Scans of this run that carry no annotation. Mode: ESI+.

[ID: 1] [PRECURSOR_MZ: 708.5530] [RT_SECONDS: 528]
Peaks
#1 131.104=82
#2 187.092=73
#3 222.149=86
#4 243.218=73
#5 251.048=146
#6 269.248=159
#7 271.262=127
#8 292.218=82
#9 294.288=82
#10 327.077=406
#11 329.076=76
#12 337.104=79
#13 365.135=349
#14 366.139=114
#15 367.135=101
#16 383.144=549
#17 384.141=124
#18 409.233=76
#19 439.204=621
#20 440.205=200
#21 495.266=289
#22 496.266=200
#23 607.388=92
#24 608.391=89
#25 663.452=999
#26 664.460=676
#27 665.460=168
#28 666.457=79

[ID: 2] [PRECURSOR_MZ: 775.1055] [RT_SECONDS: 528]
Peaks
#1 115.110=318
#2 117.091=212
#3 173.153=774
#4 174.156=114
#5 175.133=114
#6 231.194=267
#7 232.197=109
#8 233.175=77
#9 269.717=160
#10 289.238=91
#11 291.218=91
#12 298.740=222
#13 299.238=124
#14 308.248=94
#15 327.759=153
#16 328.270=84
#17 330.241=79
#18 336.764=84
#19 357.279=108
#20 385.805=138
#21 405.317=101
#22 407.303=87
#23 415.330=92
#24 463.360=155
#25 772.081=999
#26 772.581=932
#27 773.080=500
#28 773.582=278

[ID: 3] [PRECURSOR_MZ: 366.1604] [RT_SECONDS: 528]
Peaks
#1 109.100=458
#2 167.031=396
#3 176.946=416
#4 214.971=396
#5 227.110=479
#6 243.097=999

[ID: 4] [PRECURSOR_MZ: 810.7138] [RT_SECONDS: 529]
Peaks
#1 145.122=999
#2 146.124=162
#3 147.128=68
#4 148.936=68
#5 163.047=65
#6 217.181=409
#7 255.227=167
#8 289.237=667
#9 290.240=153
#10 291.250=56
#11 320.929=56
#12 339.944=56
#13 361.296=300
#14 362.294=97
#15 365.139=65
#16 420.220=62
#17 433.355=56
#18 434.353=79
#19 435.359=50
#20 505.404=103
#21 506.410=106
#22 611.369=62
#23 611.413=68
#24 633.155=68
#25 649.508=85
#26 793.641=314
#27 795.642=76
#28 808.292=56

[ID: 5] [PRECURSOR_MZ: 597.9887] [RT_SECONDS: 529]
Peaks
#1 101.096=127
#2 115.072=228
#3 115.113=284
#4 117.091=395
#5 135.118=127
#6 173.152=999
#7 175.131=183
#8 214.154=254
#9 231.194=842
#10 233.175=203
#11 241.197=213
#12 243.172=274
#13 255.161=137
#14 269.718=172
#15 270.219=233
#16 272.197=142
#17 289.236=340
#18 291.213=208
#19 292.225=157
#20 298.737=294
#21 299.242=137
#22 299.739=127
#23 321.963=142
#24 327.759=345
#25 337.095=162
#26 347.279=162
#27 356.782=228
#28 415.832=137

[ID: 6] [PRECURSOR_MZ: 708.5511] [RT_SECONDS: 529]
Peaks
#1 147.115=86
#2 173.119=79
#3 193.128=90
#4 251.046=127
#5 269.251=135
#6 271.271=75
#7 327.075=404
#8 328.082=97
#9 365.138=344
#10 366.131=127
#11 383.141=625
#12 384.145=183
#13 397.374=82
#14 417.697=75
#15 439.204=752
#16 440.204=262
#17 441.216=116
#18 495.267=441
#19 496.273=165
#20 497.261=90
#21 541.801=82
#22 574.846=82
#23 607.383=90
#24 607.433=82
#25 608.394=79
#26 663.451=999
#27 664.455=733
#28 665.451=86

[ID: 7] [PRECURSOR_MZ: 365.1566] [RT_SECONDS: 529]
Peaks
#1 129.988=846
#2 168.177=999
#3 191.009=769
#4 192.949=730
#5 219.210=922
#6 243.096=730
#7 258.891=807

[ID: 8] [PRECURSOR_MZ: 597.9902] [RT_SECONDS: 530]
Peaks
#1 115.111=483
#2 117.091=579
#3 173.154=999
#4 175.133=197
#5 214.157=115
#6 231.196=480
#7 232.195=125
#8 233.175=420
#9 243.176=197
#10 269.717=281
#11 270.223=142
#12 272.197=146
#13 289.237=103
#14 291.212=134
#15 298.741=394
#16 299.239=170
#17 299.727=103
#18 301.215=151
#19 327.761=194
#20 328.264=106
#21 330.237=151
#22 336.772=103
#23 356.780=146
#24 385.804=142
#25 405.314=202
#26 406.328=101
#27 443.843=98
#28 463.356=101

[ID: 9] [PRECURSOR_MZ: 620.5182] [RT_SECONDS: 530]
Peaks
#1 118.093=149
#2 173.152=662
#3 174.157=143
#4 183.102=156
#5 231.192=233
#6 249.050=162
#7 280.171=149
#8 298.744=149
#9 327.764=143
#10 341.779=162
#11 369.263=143
#12 371.318=136
#13 377.288=136
#14 405.320=227
#15 532.388=136
#16 576.735=136
#17 608.904=227
#18 611.971=285
#19 612.444=149
#20 612.974=389
#21 616.931=999
#22 617.428=804
#23 617.794=201
#24 617.929=357
#25 618.144=259
#26 618.429=195
#27 618.898=136
#28 618.944=201

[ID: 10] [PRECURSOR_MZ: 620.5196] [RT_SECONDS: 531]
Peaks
#1 115.111=344
#2 117.090=294
#3 137.103=130
#4 173.154=350
#5 231.191=231
#6 249.166=130
#7 280.184=135
#8 283.736=130
#9 289.235=135
#10 337.108=231
#11 347.182=130
#12 386.312=130
#13 583.444=141
#14 597.956=181
#15 598.458=254
#16 608.413=384
#17 608.927=164
#18 611.968=333
#19 612.477=491
#20 612.968=294
#21 616.936=339
#22 617.431=999
#23 617.937=502
#24 618.137=135
#25 618.435=254
#26 618.488=260
#27 618.646=164
#28 618.916=203

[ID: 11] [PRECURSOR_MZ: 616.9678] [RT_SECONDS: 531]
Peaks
#1 101.098=383
#2 115.112=793
#3 117.089=383
#4 173.151=766
#5 231.197=342
#6 249.059=451
#7 251.163=711
#8 273.200=301
#9 280.184=315
#10 298.745=315
#11 327.759=342
#12 347.232=356
#13 347.274=301
#14 352.694=328
#15 553.161=301
#16 596.458=315
#17 597.959=465
#18 608.423=561
#19 608.917=287
#20 611.966=999
#21 612.416=315
#22 612.477=575
#23 612.922=315
#24 613.424=917
#25 613.942=465
#26 615.436=397

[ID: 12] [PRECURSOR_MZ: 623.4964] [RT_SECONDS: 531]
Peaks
#1 115.113=54
#2 117.090=134
#3 173.152=126
#4 174.159=56
#5 175.130=76
#6 214.156=61
#7 231.193=72
#8 261.212=52
#9 270.215=59
#10 284.219=59
#11 341.780=85
#12 343.251=63
#13 426.796=56
#14 597.961=59
#15 600.427=97
#16 611.973=111
#17 612.472=119
#18 612.974=76
#19 617.461=54
#20 617.796=80
#21 619.914=106
#22 620.126=78
#23 620.416=117
#24 620.484=999
#25 620.916=117
#26 620.985=882
#27 621.489=598
#28 621.990=264

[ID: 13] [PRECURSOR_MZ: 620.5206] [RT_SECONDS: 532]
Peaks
#1 115.112=285
#2 117.092=139
#3 173.155=486
#4 174.158=126
#5 231.192=93
#6 250.197=96
#7 270.222=136
#8 289.242=162
#9 291.215=142
#10 298.739=132
#11 380.961=129
#12 597.952=99
#13 598.456=103
#14 608.427=165
#15 611.976=404
#16 612.472=311
#17 612.966=152
#18 616.932=691
#19 617.291=103
#20 617.435=999
#21 617.935=619
#22 618.157=136
#23 618.440=251

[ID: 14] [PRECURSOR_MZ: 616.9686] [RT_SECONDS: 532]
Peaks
#1 99.082=205
#2 115.110=359
#3 117.091=273
#4 173.154=837
#5 209.972=222
#6 269.716=213
#7 272.199=205
#8 289.233=205
#9 312.747=350
#10 385.808=213
#11 408.838=213
#12 582.969=205
#13 598.454=290
#14 608.424=657
#15 608.920=350
#16 610.411=247
#17 611.600=213
#18 611.965=700
#19 612.473=282
#20 613.431=999
#21 613.923=324

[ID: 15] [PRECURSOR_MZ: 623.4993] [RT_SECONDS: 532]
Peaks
#1 115.112=45
#2 117.091=70
#3 173.151=124
#4 231.194=74
#5 232.180=36
#6 233.177=61
#7 249.204=38
#8 405.310=39
#9 418.352=42
#10 586.767=41
#11 598.457=62
#12 600.429=73
#13 611.977=124
#14 612.474=103
#15 612.975=64
#16 613.475=45
#17 617.803=91
#18 618.138=47
#19 619.790=76
#20 619.907=74
#21 620.412=80
#22 620.484=999
#23 620.912=50
#24 620.986=899
#25 621.095=55
#26 621.203=45
#27 621.489=618
#28 621.994=251

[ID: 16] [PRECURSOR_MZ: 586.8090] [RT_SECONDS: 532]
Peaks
#1 115.078=140
#2 115.111=438
#3 117.092=879
#4 118.095=80
#5 149.111=80
#6 157.119=127
#7 159.138=94
#8 173.153=999
#9 175.132=805
#10 176.133=164
#11 185.133=84
#12 214.154=160
#13 231.194=291
#14 233.177=518
#15 236.209=80
#16 269.717=80
#17 272.194=144
#18 289.243=104
#19 291.215=328
#20 299.242=87
#21 367.289=84
#22 407.296=94
#23 445.321=97
#24 447.297=90
#25 465.345=104
#26 511.378=90
#27 583.905=100
#28 584.440=84

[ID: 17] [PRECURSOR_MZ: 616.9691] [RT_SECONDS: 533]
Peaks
#1 115.113=336
#2 173.152=973
#3 175.131=369
#4 217.849=210
#5 231.193=369
#6 242.112=218
#7 251.162=210
#8 307.106=252
#9 356.785=336
#10 361.950=235
#11 574.885=218
#12 579.363=227
#13 597.957=268
#14 608.423=823
#15 608.922=823
#16 609.416=352
#17 611.971=999
#18 612.477=528
#19 612.922=453
#20 613.436=999
#21 613.924=504

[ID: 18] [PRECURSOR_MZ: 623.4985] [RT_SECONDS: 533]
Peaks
#1 115.111=39
#2 117.090=144
#3 173.153=102
#4 231.195=75
#5 233.173=32
#6 243.176=55
#7 347.281=41
#8 369.256=34
#9 597.953=37
#10 598.452=83
#11 611.967=169
#12 612.476=95
#13 612.975=72
#14 613.468=50
#15 619.124=46
#16 619.911=85
#17 620.405=111
#18 620.485=999
#19 620.550=32
#20 620.913=111
#21 620.987=897
#22 621.488=604
#23 621.987=290

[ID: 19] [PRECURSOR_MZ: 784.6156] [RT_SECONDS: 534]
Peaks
#1 115.112=66
#2 117.091=59
#3 173.152=127
#4 231.195=60
#5 311.217=38
#6 429.282=33
#7 773.078=39
#8 780.593=239
#9 781.097=610
#10 781.598=430
#11 782.099=276
#12 782.602=82
#13 783.076=999

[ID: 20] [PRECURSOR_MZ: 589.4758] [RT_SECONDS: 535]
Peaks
#1 115.073=101
#2 115.111=233
#3 116.114=69
#4 117.089=397
#5 173.115=93
#6 173.153=999
#7 174.156=215
#8 175.132=512
#9 203.164=93
#10 231.152=64
#11 231.196=474
#12 233.175=409
#13 234.179=148
#14 262.196=93
#15 289.197=64
#16 291.217=196
#17 292.225=84
#18 293.218=60
#19 349.260=206
#20 350.263=86
#21 407.303=180
#22 408.308=58
#23 465.344=137
#24 474.851=69
#25 523.378=81
#26 581.090=77
#27 586.438=67
#28 587.751=69

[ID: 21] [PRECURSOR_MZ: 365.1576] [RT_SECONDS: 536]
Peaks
#1 99.058=777
#2 151.099=962
#3 158.960=703
#4 165.079=777
#5 179.984=777
#6 243.099=999

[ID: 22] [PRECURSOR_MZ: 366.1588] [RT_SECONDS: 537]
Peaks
#1 141.119=593
#2 191.144=593
#3 214.960=999
#4 243.099=500
#5 251.932=624
#6 347.252=655

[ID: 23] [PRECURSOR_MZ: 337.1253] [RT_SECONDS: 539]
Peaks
#1 121.886=908
#2 132.984=953
#3 133.084=953
#4 209.117=772
#5 226.116=999
#6 298.901=953
#7 321.314=908
#8 335.180=727

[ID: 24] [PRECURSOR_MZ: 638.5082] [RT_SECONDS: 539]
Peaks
#1 115.112=178
#2 117.092=90
#3 173.153=250
#4 212.176=48
#5 233.175=57
#6 269.720=97
#7 289.239=53
#8 298.742=71
#9 299.237=65
#10 301.215=90
#11 301.712=46
#12 330.235=59
#13 365.134=50
#14 595.085=52
#15 626.973=92
#16 627.478=183
#17 627.981=101
#18 629.456=53
#19 629.961=101
#20 635.492=999
#21 635.990=840
#22 636.439=57
#23 636.494=632
#24 636.995=141

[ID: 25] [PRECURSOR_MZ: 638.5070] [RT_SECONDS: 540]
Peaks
#1 115.111=112
#2 117.090=54
#3 173.155=80
#4 175.133=81
#5 231.196=65
#6 233.174=63
#7 269.720=76
#8 289.239=54
#9 298.739=63
#10 328.266=39
#11 626.977=78
#12 627.477=235
#13 627.978=120
#14 628.479=53
#15 629.459=72
#16 629.957=68
#17 630.960=32
#18 635.491=999
#19 635.992=914
#20 636.493=468
#21 636.578=48
#22 636.995=112

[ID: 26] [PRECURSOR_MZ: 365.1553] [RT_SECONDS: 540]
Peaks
#1 151.097=540
#2 218.875=540
#3 243.096=999
#4 244.102=540

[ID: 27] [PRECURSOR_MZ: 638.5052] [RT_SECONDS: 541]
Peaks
#1 115.110=104
#2 117.091=50
#3 173.154=125
#4 175.133=45
#5 231.195=53
#6 233.175=41
#7 269.719=93
#8 298.738=58
#9 626.975=167
#10 627.480=200
#11 627.978=84
#12 628.477=43
#13 629.450=86
#14 629.954=48
#15 635.487=999
#16 635.990=735
#17 636.492=423
#18 636.994=181

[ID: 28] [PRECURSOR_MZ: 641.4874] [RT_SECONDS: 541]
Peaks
#1 173.152=66
#2 214.155=31
#3 272.196=31
#4 629.452=57
#5 629.951=73
#6 630.451=38
#7 637.968=699
#8 638.468=999
#9 638.969=497
#10 639.470=184
#11 639.971=57

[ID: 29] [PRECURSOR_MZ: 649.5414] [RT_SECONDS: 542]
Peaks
#1 115.078=234
#2 117.098=152
#3 131.090=158
#4 233.179=145
#5 309.196=139
#6 312.744=152
#7 337.102=512
#8 341.772=152
#9 347.278=221
#10 366.137=139
#11 509.712=133
#12 551.908=158
#13 568.927=164
#14 573.455=145
#15 605.714=145
#16 611.807=145
#17 627.475=139
#18 635.659=133
#19 637.440=152
#20 638.440=228
#21 640.986=285
#22 641.315=183
#23 641.501=259
#24 642.009=247
#25 642.510=133
#26 645.953=620
#27 646.462=999
#28 646.949=487

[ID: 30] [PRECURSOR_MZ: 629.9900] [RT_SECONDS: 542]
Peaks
#1 115.112=353
#2 117.090=463
#3 173.153=639
#4 175.130=101
#5 231.195=419
#6 232.198=204
#7 233.175=159
#8 243.177=232
#9 269.717=325
#10 270.217=140
#11 272.197=192
#12 272.702=145
#13 289.236=208
#14 298.739=234
#15 299.245=220
#16 299.743=138
#17 301.215=117
#18 327.760=274
#19 347.277=112
#20 349.265=101
#21 385.804=194
#22 388.789=103
#23 405.322=101
#24 407.298=117
#25 487.333=126
#26 626.977=844
#27 627.478=999
#28 627.980=655

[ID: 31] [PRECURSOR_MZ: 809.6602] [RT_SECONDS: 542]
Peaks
#1 99.081=313
#2 101.062=328
#3 115.111=611
#4 117.091=865
#5 141.160=328
#6 145.120=373
#7 157.119=313
#8 173.153=999
#9 174.162=537
#10 202.037=283
#11 231.194=760
#12 231.224=492
#13 232.899=283
#14 251.185=522
#15 277.916=298
#16 308.860=358
#17 321.221=358
#18 328.755=283
#19 365.133=492
#20 463.360=298
#21 561.435=328
#22 612.914=328
#23 640.447=388
#24 684.961=522
#25 737.503=432
#26 757.482=328
#27 801.107=298
#28 806.101=492

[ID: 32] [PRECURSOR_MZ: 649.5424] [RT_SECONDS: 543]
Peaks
#1 115.076=166
#2 115.113=158
#3 173.154=482
#4 231.195=127
#5 269.718=105
#6 289.243=153
#7 298.746=118
#8 309.710=166
#9 337.105=600
#10 365.286=131
#11 399.837=105
#12 628.253=131
#13 629.456=162
#14 635.975=123
#15 637.927=166
#16 640.991=241
#17 641.499=140
#18 642.004=180
#19 642.497=118
#20 645.583=118
#21 645.956=771
#22 646.458=605
#23 646.955=999
#24 647.145=110
#25 647.449=605
#26 647.539=162
#27 647.595=110
#28 647.961=127

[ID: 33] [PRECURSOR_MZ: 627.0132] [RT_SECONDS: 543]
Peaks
#1 115.111=402
#2 117.090=311
#3 173.154=999
#4 174.157=126
#5 175.132=171
#6 214.156=76
#7 231.196=471
#8 233.175=258
#9 234.179=76
#10 241.200=97
#11 269.719=420
#12 270.221=118
#13 272.196=189
#14 289.238=141
#15 291.215=83
#16 298.739=249
#17 299.242=236
#18 301.218=163
#19 327.762=272
#20 336.766=81
#21 356.785=206
#22 357.286=87
#23 365.282=73
#24 405.321=132
#25 429.288=73
#26 445.314=87
#27 624.793=91
#28 625.130=78

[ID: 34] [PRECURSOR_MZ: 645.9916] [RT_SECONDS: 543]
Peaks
#1 117.090=351
#2 173.154=553
#3 185.139=351
#4 231.196=276
#5 251.163=393
#6 280.188=276
#7 327.758=255
#8 337.103=276
#9 457.846=276
#10 553.400=276
#11 599.682=308
#12 602.890=255
#13 635.800=266
#14 636.840=266
#15 637.441=659
#16 637.941=627
#17 638.496=298
#18 639.435=276
#19 640.123=255
#20 641.496=723
#21 641.954=701
#22 642.449=999

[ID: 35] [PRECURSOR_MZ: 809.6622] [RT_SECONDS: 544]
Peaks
#1 115.087=532
#2 115.112=838
#3 117.091=596
#4 129.070=371
#5 135.122=339
#6 173.151=984
#7 208.919=371
#8 231.200=999
#9 232.202=371
#10 233.169=886
#11 262.232=403
#12 289.252=355
#13 308.251=339
#14 311.220=387
#15 366.145=355
#16 371.242=355
#17 639.460=339
#18 640.447=822
#19 640.947=339
#20 643.690=355
#21 683.942=419
#22 725.403=371
#23 725.966=371
#24 741.546=339
#25 795.558=371
#26 801.123=500
#27 803.563=500
#28 808.158=403

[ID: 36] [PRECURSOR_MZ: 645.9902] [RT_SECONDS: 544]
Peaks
#1 101.096=300
#2 117.089=577
#3 173.153=999
#4 174.151=333
#5 231.192=341
#6 233.173=374
#7 617.417=260
#8 627.473=349
#9 637.438=398
#10 637.940=227
#11 638.148=203
#12 638.443=487
#13 639.128=203
#14 640.985=853
#15 641.497=374
#16 641.953=203
#17 642.454=950
#18 642.888=268
#19 643.604=203
#20 644.130=390
#21 644.472=365

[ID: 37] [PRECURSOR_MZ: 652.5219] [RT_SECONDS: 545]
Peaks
#1 115.113=65
#2 173.153=72
#3 231.195=41
#4 337.102=87
#5 626.975=51
#6 627.472=35
#7 627.983=33
#8 640.998=57
#9 641.490=41
#10 641.997=36
#11 648.931=143
#12 649.431=142
#13 649.504=999
#14 649.928=38
#15 650.006=948
#16 650.421=31
#17 650.507=465
#18 651.009=218

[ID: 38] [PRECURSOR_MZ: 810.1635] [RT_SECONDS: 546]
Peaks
#1 107.966=239
#2 115.073=230
#3 115.110=857
#4 117.090=981
#5 118.093=212
#6 159.141=195
#7 173.122=230
#8 173.154=999
#9 174.157=195
#10 231.195=495
#11 232.171=195
#12 233.176=265
#13 280.175=186
#14 290.715=230
#15 311.227=283
#16 335.764=186
#17 347.284=451
#18 469.301=203
#19 503.353=195
#20 543.370=195
#21 555.905=274
#22 624.854=221
#23 640.450=875
#24 640.943=486
#25 641.442=398

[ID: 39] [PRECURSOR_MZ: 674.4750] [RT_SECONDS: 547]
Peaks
#1 107.964=84
#2 115.010=88
#3 145.123=175
#4 173.152=139
#5 177.115=100
#6 217.178=100
#7 226.888=96
#8 270.225=88
#9 282.289=84
#10 297.757=88
#11 337.107=100
#12 365.140=163
#13 366.149=88
#14 405.217=88
#15 482.389=88
#16 505.421=84
#17 511.325=84
#18 627.987=103
#19 631.609=88
#20 640.447=999
#21 640.526=96
#22 640.949=505
#23 641.447=279
#24 653.294=92
#25 658.528=135
#26 663.471=88
#27 670.499=123
#28 672.485=123

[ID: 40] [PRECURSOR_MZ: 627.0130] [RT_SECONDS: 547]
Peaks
#1 115.111=404
#2 117.091=154
#3 173.154=999
#4 174.157=118
#5 175.133=108
#6 214.155=139
#7 231.195=405
#8 232.197=68
#9 233.175=261
#10 241.201=75
#11 243.176=179
#12 269.720=452
#13 270.223=127
#14 272.196=146
#15 289.238=211
#16 291.217=74
#17 298.740=515
#18 299.242=116
#19 301.219=116
#20 301.722=57
#21 327.762=222
#22 328.264=98
#23 330.239=80
#24 347.280=104
#25 356.783=165
#26 357.284=58
#27 385.806=55
#28 624.793=68

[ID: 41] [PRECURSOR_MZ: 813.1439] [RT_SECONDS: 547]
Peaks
#1 115.112=137
#2 116.116=38
#3 117.091=128
#4 173.153=280
#5 174.162=51
#6 231.194=94
#7 232.199=65
#8 233.173=75
#9 270.218=41
#10 273.207=38
#11 291.216=90
#12 328.262=41
#13 384.856=38
#14 431.273=38
#15 481.368=47
#16 543.386=44
#17 634.658=38
#18 640.444=101
#19 801.606=75
#20 802.138=60
#21 802.578=54
#22 809.425=43
#23 809.618=879
#24 810.118=999
#25 810.619=692
#26 810.829=47
#27 811.121=288
#28 811.619=181

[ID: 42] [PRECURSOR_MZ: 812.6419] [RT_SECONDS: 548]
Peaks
#1 115.111=55
#2 117.090=43
#3 173.153=55
#4 174.157=34
#5 231.196=44
#6 809.615=808
#7 810.117=999
#8 810.617=478
#9 811.124=186

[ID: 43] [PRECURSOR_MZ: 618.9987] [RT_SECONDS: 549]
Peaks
#1 115.112=417
#2 116.077=116
#3 117.092=390
#4 172.889=89
#5 173.152=999
#6 174.156=136
#7 175.133=328
#8 176.135=172
#9 177.147=83
#10 231.195=562
#11 232.196=132
#12 233.175=195
#13 247.187=83
#14 261.201=155
#15 262.202=86
#16 289.244=126
#17 290.238=122
#18 291.215=318
#19 292.218=126
#20 347.275=103
#21 349.260=152
#22 356.794=83
#23 407.302=99
#24 449.862=83
#25 523.390=96
#26 524.372=86
#27 582.423=112
#28 617.477=139

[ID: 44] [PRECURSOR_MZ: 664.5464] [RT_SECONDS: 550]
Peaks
#1 115.108=779
#2 117.090=779
#3 171.092=439
#4 199.170=479
#5 204.150=500
#6 212.185=539
#7 231.194=460
#8 233.174=439
#9 241.205=479
#10 252.883=500
#11 290.240=460
#12 291.220=439
#13 299.729=500
#14 387.266=559
#15 552.880=439
#16 627.478=559
#17 629.457=460
#18 651.501=439
#19 655.989=859
#20 656.495=559
#21 657.500=460
#22 658.803=579
#23 661.466=500
#24 662.177=439
#25 662.505=999
#26 662.718=479
#27 662.823=500
#28 663.001=479

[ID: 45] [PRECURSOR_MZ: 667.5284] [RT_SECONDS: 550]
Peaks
#1 107.966=90
#2 115.112=96
#3 117.092=83
#4 137.110=83
#5 173.154=148
#6 175.132=165
#7 184.885=152
#8 196.776=90
#9 200.170=86
#10 270.220=76
#11 298.738=83
#12 301.211=83
#13 356.189=76
#14 415.336=79
#15 453.360=83
#16 485.335=76
#17 629.948=93
#18 641.949=83
#19 654.432=76
#20 655.989=114
#21 656.498=293
#22 658.995=110
#23 663.962=90
#24 664.219=141
#25 664.511=999
#26 665.013=892
#27 665.510=245
#28 666.018=310

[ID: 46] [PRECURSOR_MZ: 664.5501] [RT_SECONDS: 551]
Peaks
#1 108.082=252
#2 115.113=452
#3 117.091=358
#4 173.154=947
#5 224.168=242
#6 231.192=600
#7 282.255=284
#8 306.329=242
#9 359.266=263
#10 370.262=242
#11 415.327=242
#12 467.814=231
#13 523.389=242
#14 543.376=252
#15 619.428=273
#16 622.435=315
#17 627.480=263
#18 655.999=768
#19 656.497=841
#20 656.998=431
#21 658.481=999
#22 658.817=295
#23 660.989=263
#24 661.451=379
#25 662.164=347
#26 662.506=431
#27 662.543=400

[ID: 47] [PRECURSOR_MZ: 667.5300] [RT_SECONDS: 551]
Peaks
#1 115.113=162
#2 116.119=47
#3 117.090=134
#4 173.152=89
#5 232.199=58
#6 269.720=67
#7 293.225=45
#8 328.766=39
#9 337.100=40
#10 385.332=39
#11 387.272=39
#12 482.376=48
#13 554.462=37
#14 560.786=39
#15 563.388=48
#16 655.998=118
#17 656.504=90
#18 658.464=64
#19 658.989=50
#20 659.494=82
#21 660.466=39
#22 661.460=42
#23 663.809=37
#24 664.508=871
#25 665.013=999
#26 665.152=37
#27 665.508=517
#28 666.012=165

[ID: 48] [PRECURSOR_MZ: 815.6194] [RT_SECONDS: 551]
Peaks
#1 115.112=83
#2 117.091=40
#3 173.154=73
#4 174.154=36
#5 243.176=39
#6 272.193=32
#7 811.622=43
#8 811.997=31
#9 812.094=645
#10 812.595=999
#11 813.093=771
#12 813.595=365
#13 814.101=145

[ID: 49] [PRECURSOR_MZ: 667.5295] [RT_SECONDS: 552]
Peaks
#1 115.111=72
#2 117.092=72
#3 173.154=143
#4 175.131=32
#5 231.197=85
#6 233.176=52
#7 269.716=61
#8 270.222=32
#9 289.237=58
#10 298.739=54
#11 327.755=34
#12 655.999=69
#13 656.496=82
#14 657.005=56
#15 658.977=65
#16 664.395=31
#17 664.513=999
#18 665.013=853
#19 665.512=332
#20 666.019=207

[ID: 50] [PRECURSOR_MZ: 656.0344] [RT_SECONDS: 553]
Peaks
#1 86.925=235
#2 115.109=460
#3 145.118=235
#4 150.016=255
#5 173.155=881
#6 195.156=255
#7 213.113=235
#8 231.194=558
#9 233.174=470
#10 261.206=245
#11 269.720=999
#12 270.219=460
#13 272.212=255
#14 278.729=265
#15 291.217=333
#16 298.743=519
#17 307.747=323
#18 328.270=245
#19 356.779=323
#20 368.267=265
#21 405.327=294
#22 427.301=235
#23 446.323=245
#24 472.900=245
#25 485.346=274
#26 601.429=245
#27 619.968=245
#28 654.455=441

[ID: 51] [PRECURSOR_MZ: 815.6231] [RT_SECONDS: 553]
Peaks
#1 115.111=49
#2 117.089=38
#3 173.154=87
#4 231.195=38
#5 429.279=32
#6 811.114=34
#7 811.621=32
#8 812.093=718
#9 812.594=999
#10 813.095=686
#11 813.597=277
#12 814.101=143

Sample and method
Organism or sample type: Homo sapiens
MS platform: maXis
This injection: material: skin swab
Dataset: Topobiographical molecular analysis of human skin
